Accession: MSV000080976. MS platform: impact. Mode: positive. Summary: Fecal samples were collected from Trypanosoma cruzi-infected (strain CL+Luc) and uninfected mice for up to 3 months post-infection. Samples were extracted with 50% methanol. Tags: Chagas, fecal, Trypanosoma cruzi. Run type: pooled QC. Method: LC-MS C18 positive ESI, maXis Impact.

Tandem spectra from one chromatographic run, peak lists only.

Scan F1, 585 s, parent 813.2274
813.2281(100)  621.4207(5)  563.3798(7)  547.3682(6)  540.3545(7)  525.3589(6)
511.3391(6)  505.3339(6)  496.3321(6)  482.3138(7)  467.3116(9)  453.2915(9)
447.2941(6)  438.2910(7)  409.2640(8)  233.1776(9)  175.1380(12)  157.1262(9)
117.0952(14)  115.0795(8)  99.0838(11)  87.0496(5)

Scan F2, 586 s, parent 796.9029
781.5287(40)  723.4913(34)  679.4589(28)  665.4444(29)  607.4036(30)  563.3797(29)
554.3693(28)  547.3629(28)  525.3520(35)  518.3395(39)  505.3372(32)  489.8265(27)
489.3273(36)  467.3124(50)  447.2948(39)  431.2823(36)  186.1283(30)  175.1367(77)
157.1265(40)  117.0951(100)  115.0783(37)  99.0848(35)

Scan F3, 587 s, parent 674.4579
674.4573(100)  671.4567(13)  583.8925(14)  583.3929(18)  563.3713(16)  554.3759(16)
525.3527(17)  505.3365(14)  496.8310(17)  496.3340(24)  489.3273(13)  467.3129(24)
460.3018(12)  438.2890(17)  432.2729(14)  409.2739(13)  380.2479(13)  233.1801(14)
175.1354(17)  157.1263(16)  117.0956(27)  87.0484(12)

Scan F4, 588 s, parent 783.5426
783.5427(100)  737.5015(17)  679.4602(13)  621.4199(11)  583.3935(14)  563.3790(14)
554.3743(12)  525.8553(10)  525.3544(18)  505.3367(15)  496.3316(22)  467.8134(10)
467.3115(25)  447.2950(16)  438.2904(25)  409.2699(21)  380.2492(13)  233.1780(10)
186.1276(11)  175.1372(15)  117.0947(19)  87.0486(26)

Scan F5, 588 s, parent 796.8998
793.4906(38)  781.5339(44)  737.5078(48)  679.4625(44)  547.3718(42)  525.3569(42)
505.3427(40)  496.3333(59)  491.3152(42)  489.3220(43)  467.3113(62)  460.3000(38)
447.2964(42)  438.2891(49)  431.2841(49)  409.2721(69)  402.2627(42)  233.1793(50)
175.1371(79)  157.1264(54)  117.0951(100)  115.0792(59)

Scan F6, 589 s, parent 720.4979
720.4945(88)  699.9792(29)  679.4636(28)  621.4203(30)  612.4203(33)  583.3966(32)
525.3527(30)  519.3322(29)  518.3492(32)  496.3311(47)  467.3112(39)  447.3063(30)
402.2625(32)  389.2551(37)  380.2511(35)  233.1779(35)  175.1362(41)  157.1263(92)
133.0870(30)  117.0960(100)  115.0773(31)  87.0480(53)

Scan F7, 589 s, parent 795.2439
793.4996(49)  679.4608(49)  554.3736(60)  547.3665(54)  525.3558(58)  518.3491(52)
496.3329(46)  489.3189(64)  467.8147(42)  467.3133(62)  460.3029(79)  438.2929(65)
433.2798(40)  431.2813(54)  409.2690(51)  389.2540(41)  186.1261(56)  175.1380(86)
157.1257(48)  117.0949(100)  115.0806(46)  99.0847(49)

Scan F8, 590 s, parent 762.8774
737.5016(87)  679.4597(70)  621.4188(80)  563.3782(62)  525.3563(72)  505.3348(92)
496.8325(45)  496.3338(86)  467.8126(55)  467.3108(78)  447.2944(88)  438.7934(48)
438.2895(98)  409.2705(67)  389.2547(69)  380.2480(59)  233.1775(59)  186.1287(51)
175.1369(78)  157.1264(48)  117.0943(100)  115.0797(42)

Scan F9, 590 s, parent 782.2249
779.5360(67)  779.2061(77)  737.5032(87)  679.4609(59)  621.4202(65)  563.3770(68)
554.3746(53)  525.3547(57)  505.3390(69)  496.3331(83)  467.8163(49)  467.3108(88)
447.2953(69)  438.2914(73)  409.2729(64)  389.2549(62)  380.2492(51)  233.1778(54)
186.1288(65)  175.1365(83)  117.0952(100)  87.0489(81)

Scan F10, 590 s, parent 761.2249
758.0100(40)  737.5019(78)  679.4608(64)  621.4210(48)  583.3945(60)  563.3755(62)
554.3752(61)  525.3539(59)  505.3356(48)  496.8341(45)  496.3318(91)  467.8155(46)
467.3140(100)  447.2970(68)  438.7937(58)  438.2906(92)  409.2691(94)  389.2523(63)
380.2483(72)  233.1780(53)  175.1365(68)  117.0947(72)

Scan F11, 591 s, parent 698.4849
696.9744(44)  696.7132(36)  696.4747(44)  696.2205(61)  695.9703(100)  695.4744(36)
679.4579(36)  599.3954(43)  577.3795(36)  554.3737(41)  505.3405(50)  482.3130(37)
475.3045(37)  467.8141(39)  467.3138(62)  447.2930(55)  446.2852(44)  233.1775(43)
175.1382(93)  117.0947(85)  108.0896(36)  87.0485(82)

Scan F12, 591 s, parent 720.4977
720.4968(80)  718.4839(32)  700.2173(22)  699.9734(23)  679.4653(37)  612.9214(22)
583.9013(31)  555.3674(25)  554.3768(28)  525.3557(32)  505.3368(35)  432.2767(24)
395.2558(24)  389.2487(32)  233.1777(64)  186.1283(26)  175.1377(68)  157.1262(42)
133.0911(23)  117.0956(100)  99.0851(42)  87.0476(33)

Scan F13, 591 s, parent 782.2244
779.2032(53)  778.8648(40)  737.5024(64)  679.4574(60)  621.4185(48)  583.3966(43)
563.3782(53)  554.3722(48)  525.3530(67)  505.3352(62)  496.3315(80)  467.3102(83)
447.2924(72)  438.2913(71)  409.2688(51)  389.2536(52)  186.1283(47)  175.1365(85)
157.1259(46)  117.0950(100)  99.0833(40)  87.0483(79)

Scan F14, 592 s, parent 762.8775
737.5019(64)  679.4614(56)  621.4188(74)  563.3770(68)  554.3716(61)  525.3551(72)
505.3369(87)  496.8357(49)  496.3326(83)  467.8145(53)  467.3094(94)  447.2947(95)
438.7894(41)  438.2917(77)  409.2677(90)  389.2509(67)  380.2476(51)  233.1771(58)
186.1286(50)  175.1365(86)  117.0950(100)  99.0848(40)

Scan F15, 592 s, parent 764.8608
764.8632(100)  737.5009(14)  679.4591(13)  621.4203(11)  583.3964(10)  563.3772(11)
554.3750(14)  525.3533(18)  505.3378(11)  496.8332(10)  496.3325(24)  467.8123(10)
467.3110(19)  447.2929(14)  438.7916(12)  438.2896(29)  409.2695(18)  389.2541(13)
380.2488(11)  313.2016(9)  175.1363(14)  117.0958(12)

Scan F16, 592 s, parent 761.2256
737.5032(89)  679.4598(86)  621.4188(57)  583.3964(43)  563.3784(52)  554.3755(51)
525.8536(50)  525.3535(54)  505.3352(73)  496.8358(52)  496.3315(85)  467.8152(54)
467.3095(100)  447.2974(66)  438.2906(98)  409.2720(64)  389.2530(69)  380.2483(50)
233.1783(48)  186.1280(42)  175.1373(65)  117.0950(74)

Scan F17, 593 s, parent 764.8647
764.8652(100)  737.5057(15)  679.4617(17)  621.4186(12)  583.3978(10)  554.3773(16)
525.3533(19)  505.3358(14)  496.8359(9)  496.3322(20)  467.3122(20)  447.2928(18)
438.2920(20)  409.7728(10)  409.2685(22)  389.2539(12)  380.2505(18)  233.1787(11)
186.1295(11)  175.1367(13)  157.1263(10)  117.0951(18)

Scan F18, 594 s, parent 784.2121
784.2117(100)  737.5021(16)  679.4597(15)  583.3974(14)  563.3771(13)  554.3727(16)
525.8549(11)  525.3527(22)  505.3387(14)  496.8349(17)  496.3307(22)  467.8128(16)
467.3102(29)  447.2963(18)  438.2892(24)  409.7721(13)  409.2704(19)  389.2534(13)
380.2494(13)  175.1377(15)  117.0945(16)  87.0477(16)

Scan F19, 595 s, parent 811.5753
767.5101(22)  709.4721(27)  679.4614(28)  598.3972(20)  518.3481(25)  496.3278(25)
489.3225(25)  467.3082(34)  453.2979(39)  447.2971(22)  438.2934(32)  431.2854(27)
424.2691(32)  389.2522(31)  233.1775(50)  203.1314(40)  175.1360(63)  157.1253(28)
117.0956(88)  115.0804(24)  99.0842(31)  87.0493(100)

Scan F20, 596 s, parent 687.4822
685.9732(30)  685.7169(52)  685.4647(81)  685.2167(100)  684.9607(62)  684.7119(23)
684.4668(39)  612.4137(22)  570.3691(22)  497.3247(21)  483.3055(24)  467.3138(24)
460.3005(23)  438.2870(21)  431.2845(29)  409.2697(29)  402.2570(20)  389.2573(20)
367.2204(22)  175.1387(31)  117.0938(71)  99.0847(39)

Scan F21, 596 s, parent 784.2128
784.2123(100)  737.5027(12)  679.4628(16)  621.4200(11)  583.3938(11)  563.3777(11)
554.3741(13)  525.8552(11)  525.3554(20)  505.3371(12)  496.8328(11)  496.3341(19)
467.8139(12)  467.3110(23)  447.2964(16)  438.7933(10)  438.2911(23)  409.2697(16)
389.2529(12)  380.2483(12)  175.1366(13)  117.0946(17)

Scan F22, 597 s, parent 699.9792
699.9731(100)  698.4547(85)  679.4532(17)  635.4246(12)  621.4112(16)  554.3745(14)
525.3514(22)  518.3525(16)  496.3354(16)  475.3053(13)  447.2861(19)  446.2896(14)
438.2900(15)  380.2463(14)  233.1774(21)  186.1323(13)  177.1174(16)  175.1365(23)
157.1250(29)  117.0947(33)  115.0793(23)  108.0905(17)

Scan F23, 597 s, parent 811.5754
795.5438(19)  737.5057(18)  679.4592(16)  569.3807(18)  505.3385(16)  496.3380(18)
482.3180(25)  477.3046(19)  467.8138(19)  467.3093(28)  453.2932(21)  447.2946(22)
409.2732(17)  233.1781(35)  203.1301(33)  200.1270(27)  186.1282(24)  175.1367(53)
157.1270(19)  117.0950(55)  115.0786(18)  87.0486(100)

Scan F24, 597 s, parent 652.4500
652.4444(100)  621.4125(13)  612.4003(14)  583.3909(15)  565.3590(11)  563.3774(11)
555.8709(11)  554.3729(19)  525.3565(15)  505.3381(13)  496.8389(19)  496.3315(28)
489.3284(11)  467.3084(17)  447.2945(13)  439.2805(12)  438.7958(13)  438.2956(16)
409.2648(18)  389.2547(19)  175.1359(11)  117.0954(18)

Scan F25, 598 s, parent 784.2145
784.2126(100)  737.5028(16)  679.4626(14)  621.4194(12)  563.3806(13)  554.3766(16)
525.8559(14)  525.3516(20)  505.3387(14)  496.8356(15)  496.3342(27)  467.8119(12)
467.3130(25)  447.2965(17)  438.7942(12)  438.2914(25)  409.2711(22)  389.2557(12)
380.2507(12)  175.1371(15)  117.0950(17)  87.0495(12)

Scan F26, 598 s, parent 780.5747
737.5042(72)  679.4610(51)  621.4194(50)  583.3946(39)  563.3799(62)  554.3705(48)
525.8553(41)  525.3536(88)  505.3363(52)  496.3313(81)  467.8152(46)  467.3119(100)
447.2951(78)  438.2905(83)  409.2716(76)  389.2550(45)  380.2502(56)  233.1777(39)
186.1280(43)  175.1370(63)  117.0949(79)  99.0852(44)

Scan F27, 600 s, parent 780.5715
737.5071(57)  679.4630(42)  621.4191(45)  583.3961(39)  563.3795(38)  554.3731(54)
525.8539(37)  525.3531(75)  505.3374(56)  496.8363(50)  496.3332(81)  467.3123(100)
447.2959(63)  438.7917(39)  438.2905(92)  409.7709(34)  409.2708(64)  389.2528(51)
380.2490(52)  233.1782(38)  175.1362(60)  117.0954(71)

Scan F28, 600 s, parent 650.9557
648.4394(81)  647.4297(86)  642.4399(55)  621.4207(55)  563.3718(52)  554.8729(63)
554.3649(86)  525.3594(91)  497.3337(61)  496.3284(78)  489.3225(49)  468.3083(57)
467.3132(63)  447.2941(100)  438.2950(93)  431.2853(61)  410.2645(64)  409.2719(92)
389.2596(65)  380.2480(59)  117.0938(79)  108.0895(52)

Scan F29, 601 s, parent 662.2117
641.9385(40)  621.4242(58)  583.3959(51)  563.3745(51)  554.3737(74)  548.3616(49)
525.8500(40)  525.3630(56)  496.3326(100)  489.3228(40)  467.3121(56)  460.3014(50)
447.3000(46)  438.7950(42)  438.2887(60)  431.2794(47)  409.7692(40)  351.2264(42)
233.1804(49)  175.1356(75)  117.0948(99)  87.0503(45)

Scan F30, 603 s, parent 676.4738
674.9579(17)  674.7089(42)  674.4540(70)  674.2058(100)  673.9577(69)  673.7187(32)
673.4619(39)  641.4300(17)  583.3962(23)  563.3742(19)  554.3764(26)  505.3369(20)
496.8393(20)  496.3289(32)  447.2919(21)  438.2881(32)  409.2748(18)  389.2498(18)
380.2524(17)  175.1382(29)  117.0957(28)  108.0901(21)

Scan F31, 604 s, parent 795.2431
793.4973(54)  781.5283(61)  737.5036(44)  723.4802(44)  547.3640(70)  518.8471(44)
518.3446(48)  505.3380(44)  496.3309(68)  489.3268(71)  467.3109(64)  460.3034(78)
447.2932(53)  438.2914(65)  431.2836(47)  409.2682(76)  375.2388(45)  233.1756(45)
175.1375(78)  157.1261(50)  117.0951(100)  99.0853(73)

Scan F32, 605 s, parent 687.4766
685.7184(54)  685.4638(45)  685.2125(100)  684.9588(61)  684.4602(44)  653.4110(39)
612.4222(46)  541.3583(38)  533.3444(41)  525.3547(50)  511.3363(39)  496.3333(46)
447.2968(34)  438.2935(55)  419.2651(34)  417.2688(52)  409.2677(47)  313.1971(39)
233.1761(55)  175.1367(43)  117.0950(98)  115.0794(49)

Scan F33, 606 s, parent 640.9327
640.9293(100)  639.1045(15)  638.7704(9)  637.4311(16)  554.8718(11)  540.3596(8)
525.8557(9)  525.3536(12)  518.3433(8)  496.8351(9)  496.3241(10)  467.3089(14)
460.8142(9)  446.2916(12)  409.2797(11)  390.8585(13)  389.2510(9)  380.2468(8)
175.1397(8)  137.1095(9)  117.0963(12)  108.0916(10)

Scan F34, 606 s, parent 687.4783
685.7110(40)  685.4656(41)  685.2064(95)  684.9590(53)  583.3939(56)  563.3779(39)
554.3815(50)  547.3668(39)  525.3507(38)  505.3366(47)  482.3192(38)  467.3087(44)
453.3037(40)  409.2685(51)  402.2633(47)  380.2487(39)  233.1786(58)  175.1360(79)
117.0953(100)  115.0788(60)  99.0824(55)  87.0494(39)

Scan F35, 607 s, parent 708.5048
705.4606(52)  704.9767(34)  689.2191(31)  688.7205(50)  679.4621(50)  621.4156(34)
612.9135(30)  525.3566(55)  505.3250(48)  503.3201(34)  497.8160(29)  496.8363(39)
496.3353(46)  469.2919(35)  467.3116(76)  447.2945(78)  438.2946(44)  380.2473(32)
233.1789(43)  175.1369(79)  117.0949(100)  115.0790(43)

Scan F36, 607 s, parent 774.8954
737.5033(39)  679.4649(38)  621.4211(50)  563.3795(38)  554.3730(29)  525.3531(30)
505.3370(45)  496.3333(39)  467.3106(46)  447.2944(54)  438.2913(37)  409.2701(39)
389.2553(43)  233.1769(40)  186.1277(22)  175.1356(86)  157.1253(45)  117.0950(100)
115.0792(36)  108.0899(34)  99.0828(23)  87.0487(24)

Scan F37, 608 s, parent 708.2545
706.4883(62)  705.4573(62)  704.9793(59)  689.2212(53)  688.9641(58)  688.7176(88)
688.4558(62)  583.8932(41)  554.3764(47)  525.3486(70)  505.3305(42)  496.8339(40)
496.3315(60)  475.3095(41)  468.3014(42)  438.2891(76)  409.2711(92)  186.1276(61)
175.1362(100)  117.0953(81)  115.0786(48)  99.0859(60)

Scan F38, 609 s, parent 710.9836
710.9833(100)  709.4792(20)  679.4572(28)  612.9199(18)  612.4133(19)  563.3795(20)
554.3754(32)  525.3536(37)  505.3254(21)  496.3335(40)  467.3157(26)  447.2938(23)
439.2814(21)  438.2859(29)  409.2693(32)  393.2118(25)  186.1256(23)  175.1373(26)
157.1261(22)  117.0956(33)  99.0860(20)  87.0487(20)

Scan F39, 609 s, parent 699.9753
699.9734(100)  698.4519(54)  697.4353(15)  679.4570(17)  621.4133(16)  563.3698(15)
554.8783(13)  554.3797(21)  525.3470(18)  505.3318(23)  496.3267(25)  467.3084(15)
438.2919(27)  409.2712(19)  389.2504(12)  380.2504(13)  233.1781(13)  226.9528(17)
186.1275(14)  175.1369(15)  117.0961(22)  99.0848(14)

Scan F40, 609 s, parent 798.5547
798.5522(100)  795.5439(12)  737.5023(8)  621.4193(8)  554.3758(12)  547.3632(8)
525.3561(10)  505.3381(8)  496.3304(11)  489.3234(9)  467.8131(8)  467.3099(13)
460.3014(8)  447.2961(14)  438.2897(9)  431.2842(8)  409.2738(13)  389.2535(8)
380.2509(8)  175.1371(12)  117.0951(15)  99.0841(10)

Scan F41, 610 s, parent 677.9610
677.9613(100)  676.4546(13)  675.9540(17)  675.4483(19)  674.7035(20)  674.4536(18)
642.4349(14)  641.9416(13)  621.4293(13)  612.4137(16)  583.4019(18)  554.3746(20)
525.3572(22)  496.3331(21)  468.3043(18)  467.8126(15)  467.3112(21)  438.2864(18)
409.2649(15)  395.2586(15)  157.1263(13)  117.0948(17)

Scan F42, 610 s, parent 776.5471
737.5016(52)  679.4608(55)  621.4191(48)  583.3984(32)  563.3782(50)  525.3520(40)
505.3356(55)  496.3341(53)  467.3133(44)  447.2960(51)  438.2917(51)  409.2691(36)
389.2528(42)  380.2503(34)  233.1786(46)  186.1282(48)  175.1373(73)  157.1256(31)
117.0951(100)  108.0905(28)  99.0844(39)  87.0484(28)

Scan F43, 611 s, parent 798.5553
798.5522(100)  795.5422(14)  737.5002(8)  679.4670(11)  621.4164(8)  554.3796(8)
525.3593(14)  518.3467(8)  505.3426(8)  496.3358(13)  467.8137(8)  467.3137(13)
460.3045(9)  447.2958(9)  438.2900(13)  431.2864(10)  402.2660(9)  389.2547(12)
175.1377(13)  157.1262(11)  117.0957(16)  99.0844(9)

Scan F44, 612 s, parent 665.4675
663.9614(14)  663.7013(46)  663.4501(67)  663.2015(100)  662.9512(83)  662.7057(48)
662.4546(34)  554.8812(10)  535.3502(8)  525.3533(13)  505.3376(8)  496.3328(19)
467.3158(17)  447.2923(9)  439.2837(9)  438.2918(12)  409.2690(11)  373.2448(8)
226.9560(13)  175.1362(10)  117.0942(10)  87.0492(12)

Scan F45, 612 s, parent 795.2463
793.5029(47)  679.4642(49)  621.4154(50)  563.3754(47)  547.3726(43)  525.3544(44)
518.3444(49)  496.3317(47)  491.3215(43)  489.3223(47)  467.3113(63)  460.3035(52)
447.2942(64)  438.2885(61)  431.2812(51)  409.2687(74)  233.1796(42)  215.1510(41)
175.1374(76)  157.1276(48)  117.0948(100)  108.0904(48)

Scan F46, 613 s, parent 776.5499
737.5046(50)  679.4611(45)  621.4178(46)  563.3746(47)  554.3752(44)  525.3502(40)
505.3361(66)  496.3308(47)  467.3099(67)  447.2955(61)  438.2886(54)  409.2688(37)
389.2532(46)  380.2486(28)  233.1772(48)  186.1272(34)  175.1374(73)  157.1256(43)
117.0953(100)  115.0791(41)  99.0846(31)  87.0489(28)

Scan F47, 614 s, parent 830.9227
795.5470(49)  783.8702(37)  783.5401(34)  679.4572(30)  627.4252(32)  621.4269(29)
563.3787(31)  540.3642(50)  496.8375(36)  496.3336(48)  482.3184(69)  467.3149(40)
409.2720(41)  380.2491(31)  233.1795(42)  215.1507(46)  186.1263(36)  175.1346(60)
157.1249(69)  137.1103(32)  117.0946(100)  99.0849(55)

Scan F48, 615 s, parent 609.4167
609.4147(100)  447.2899(9)  402.8223(8)  362.8269(15)  175.1436(10)  117.0956(17)

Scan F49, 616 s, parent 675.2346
673.7106(51)  673.4595(93)  673.1306(88)  606.4026(48)  583.3972(59)  554.8775(52)
554.3768(76)  525.8608(52)  525.3525(91)  496.3315(92)  467.8185(48)  467.3136(56)
447.2955(59)  438.2944(100)  409.2702(100)  389.2539(63)  380.2498(74)  373.2440(51)
175.1376(60)  157.1281(69)  117.0955(91)  87.0488(50)

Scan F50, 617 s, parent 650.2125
648.4547(36)  647.4317(78)  646.9296(35)  612.4075(31)  583.3948(29)  563.3764(27)
555.3657(36)  554.8746(36)  554.3757(54)  525.8496(36)  525.3582(35)  511.3419(27)
505.3347(27)  496.3312(26)  475.3092(27)  467.3159(100)  447.3001(38)  438.2944(67)
409.2672(33)  380.7492(26)  117.0927(27)  99.0856(26)

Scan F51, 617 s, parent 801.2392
799.5612(17)  799.2281(36)  798.8921(68)  798.5572(100)  798.2214(68)  795.5478(12)
784.2151(9)  783.8831(12)  783.5446(15)  621.4221(7)  525.3561(9)  505.3423(8)
496.8384(9)  496.3329(8)  467.3138(9)  447.2947(8)  438.7967(7)  438.2938(10)
409.2659(8)  380.2462(7)  175.1382(8)  117.0965(12)

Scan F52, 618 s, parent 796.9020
737.5027(55)  679.4683(40)  621.4207(51)  563.3832(44)  554.3815(41)  525.8564(50)
525.3556(69)  505.3400(51)  496.8365(52)  496.3324(76)  467.8148(38)  467.3155(82)
460.3048(39)  447.2967(57)  438.7970(40)  438.2924(66)  409.2723(60)  175.1379(70)
117.0952(100)  115.0795(53)  99.0850(49)  87.0487(41)

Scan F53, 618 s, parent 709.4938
709.4899(56)  689.2254(37)  688.9763(37)  621.4261(35)  612.4193(43)  554.8795(35)
554.3739(47)  525.8593(37)  525.3558(43)  505.3336(31)  496.3338(43)  475.3065(33)
467.3142(41)  438.2872(36)  410.2676(44)  409.2642(40)  380.2542(40)  186.1280(48)
175.1366(100)  157.1271(38)  117.0956(62)  108.0900(36)

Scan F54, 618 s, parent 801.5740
799.8910(8)  799.5602(21)  799.2272(39)  798.8911(80)  798.5561(100)  798.2200(70)
795.5443(11)  784.2123(16)  783.8771(27)  783.5494(25)  737.5090(11)  679.4639(11)
621.4240(9)  583.3947(8)  496.3352(16)  467.3123(10)  447.2971(12)  438.2954(14)
409.2748(8)  389.2534(8)  175.1370(14)  117.0958(18)

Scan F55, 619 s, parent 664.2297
662.7054(100)  662.4598(92)  584.3873(22)  583.8947(21)  583.4039(21)  554.3748(29)
526.3489(25)  525.3525(29)  505.3352(20)  496.8363(21)  496.3353(35)  489.3252(25)
467.3114(45)  447.3007(22)  438.2880(20)  431.2853(20)  409.2727(30)  389.2596(22)
380.2489(22)  226.9532(23)  175.1360(19)  158.9682(19)

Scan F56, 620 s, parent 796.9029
737.5001(66)  679.4617(55)  621.4203(52)  563.3757(60)  554.3750(76)  525.8559(48)
525.3550(85)  505.3379(63)  496.3311(68)  467.8133(46)  467.3116(76)  447.2962(73)
438.2880(61)  409.2698(63)  389.2531(46)  380.2497(65)  233.1773(77)  186.1282(71)
175.1364(89)  157.1075(47)  117.0945(100)  99.0847(47)

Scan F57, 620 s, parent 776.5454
737.5013(68)  679.4619(69)  621.4185(68)  583.3945(31)  563.3769(63)  554.3740(49)
525.3526(49)  505.3369(74)  496.3302(67)  467.3114(66)  447.2933(53)  438.2918(70)
409.2678(56)  389.2532(55)  233.1779(62)  186.1281(58)  175.1366(100)  157.1074(31)
117.0952(95)  115.0795(32)  108.0902(43)  99.0846(44)

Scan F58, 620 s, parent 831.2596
825.5583(42)  795.5460(41)  783.5395(48)  737.4931(44)  540.3605(57)  511.3396(49)
489.3271(54)  482.3156(59)  467.3105(53)  453.2966(49)  447.2933(44)  438.2933(56)
424.2731(44)  419.2656(50)  409.2701(47)  233.1764(48)  175.1375(70)  157.1252(53)
157.1066(43)  117.0947(100)  108.0898(49)  99.0840(49)

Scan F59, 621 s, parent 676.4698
674.2086(45)  673.9537(48)  673.7057(44)  583.3915(39)  554.3730(84)  525.8490(37)
525.3491(59)  505.3358(50)  496.8329(54)  496.3336(95)  467.3118(59)  447.2919(52)
438.2898(100)  432.2755(37)  409.7737(41)  409.2655(54)  389.2514(49)  380.2474(72)
175.1363(65)  157.1272(44)  117.0937(53)  87.0480(44)

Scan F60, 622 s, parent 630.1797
630.1810(100)  628.6143(5)  628.4200(12)  628.0958(8)  621.4224(6)  605.9086(6)
554.8826(7)  554.3876(6)  505.3459(7)  496.3291(6)  467.3027(9)  453.2924(7)
438.2950(10)  424.2748(6)  395.2557(7)  389.2581(8)  337.2146(7)  233.1758(6)
226.9530(19)  158.9677(10)  117.0942(9)  87.0487(6)

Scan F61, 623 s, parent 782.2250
737.5063(89)  679.4620(63)  621.4205(73)  583.3951(62)  563.3805(67)  554.8783(48)
554.3750(68)  525.3534(77)  505.3368(74)  496.8331(46)  496.3329(89)  467.8153(53)
467.3121(100)  447.2984(79)  438.7933(48)  438.2916(97)  409.2688(76)  389.2527(64)
380.2496(63)  233.1790(44)  175.1369(76)  117.0951(85)

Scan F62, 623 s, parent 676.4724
673.9573(46)  673.7131(44)  621.4209(66)  612.4146(40)  555.3756(59)  554.3733(63)
548.3613(37)  525.3547(68)  505.3343(43)  496.8358(42)  496.3308(52)  467.3097(62)
461.2939(39)  447.2995(44)  438.7943(36)  438.2889(65)  424.2770(42)  409.2750(51)
389.2566(42)  313.2021(41)  157.1278(40)  117.0951(100)

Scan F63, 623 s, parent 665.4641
663.7034(36)  663.4527(73)  663.2014(74)  662.9506(100)  662.7034(51)  662.4510(81)
613.4003(15)  583.3925(18)  526.3494(14)  525.8580(16)  505.3378(22)  497.3320(17)
489.3244(14)  468.3114(15)  467.3090(21)  438.7906(14)  438.2922(17)  409.2685(16)
226.9555(26)  175.1353(19)  117.0956(30)  87.0486(22)
